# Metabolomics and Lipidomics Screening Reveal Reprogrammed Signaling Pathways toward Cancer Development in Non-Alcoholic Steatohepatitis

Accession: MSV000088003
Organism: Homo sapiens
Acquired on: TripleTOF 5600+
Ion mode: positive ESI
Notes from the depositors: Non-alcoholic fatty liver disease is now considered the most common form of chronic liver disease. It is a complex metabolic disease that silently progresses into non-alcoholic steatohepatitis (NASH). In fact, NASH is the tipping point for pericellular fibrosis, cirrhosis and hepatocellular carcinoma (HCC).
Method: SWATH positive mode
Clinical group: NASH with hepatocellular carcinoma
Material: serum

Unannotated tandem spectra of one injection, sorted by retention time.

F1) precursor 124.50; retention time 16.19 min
above 70% of base peak:
118.0861
30-70%:
58.0646
10-30%:
59.0504, 59.0730, 65.0382, 72.0814, 73.0646, 114.0935, 119.0877, 121.0807

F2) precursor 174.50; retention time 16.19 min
above 70% of base peak:
135.0416, 158.1533
30-70%:
149.0222, 155.0957
10-30%:
105.0693, 135.1122, 153.0678, 158.0977, 167.0964, 170.0974

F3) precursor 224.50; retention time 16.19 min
above 70% of base peak:
149.0234, 205.1593
30-70%:
79.0545, 91.0546, 93.0707, 159.0645, 165.0569, 203.1469, 219.1754, 220.1808

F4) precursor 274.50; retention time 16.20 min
above 70% of base peak:
149.0242
10-30%:
150.0259, 256.2996
below 10%:
57.0708, 121.0292, 201.0461, 205.0859, 206.0943, 227.1997, 261.2237

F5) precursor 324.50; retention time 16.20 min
above 70% of base peak:
312.3256, 318.3006, 320.2973
30-70%:
133.0975, 169.0514, 279.2319, 295.2310, 307.2492, 309.1897, 314.3354

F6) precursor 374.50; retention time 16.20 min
above 70% of base peak:
257.0699
30-70%:
149.0227, 353.2076, 371.2742
10-30%:
193.0987, 258.0758, 351.1921, 354.2120, 359.1552, 367.2409

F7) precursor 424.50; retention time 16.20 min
above 70% of base peak:
415.1158
30-70%:
389.2654, 407.2777
10-30%:
119.0830, 403.2198, 408.2859, 409.1720, 413.2540, 414.3178, 416.1230

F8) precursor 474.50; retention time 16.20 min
above 70% of base peak:
184.0732
10-30%:
104.1059, 185.0753, 464.2871, 470.3477
below 10%:
341.0133, 445.1198, 453.1699, 463.2411, 471.3382

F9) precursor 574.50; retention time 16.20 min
above 70% of base peak:
464.2833, 560.2061
30-70%:
465.2888, 542.1906, 556.2795, 561.2094, 566.3793, 568.3914
10-30%:
528.1780, 563.3339

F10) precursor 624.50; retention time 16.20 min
above 70% of base peak:
616.1666
30-70%:
610.1752, 617.1685
10-30%:
355.0669, 484.1251, 584.1411, 611.1854, 615.3359, 617.3596, 618.1733

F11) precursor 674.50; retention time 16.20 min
above 70% of base peak:
329.1470, 661.2438, 661.3861
30-70%:
427.3494, 543.2269, 653.3336, 660.4464, 662.2477, 662.4050, 663.3929

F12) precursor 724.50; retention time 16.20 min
above 70% of base peak:
717.2157
30-70%:
718.2132
10-30%:
513.1250, 701.2307, 704.4763, 705.4160, 709.4117, 710.4340, 719.2193, 722.4232
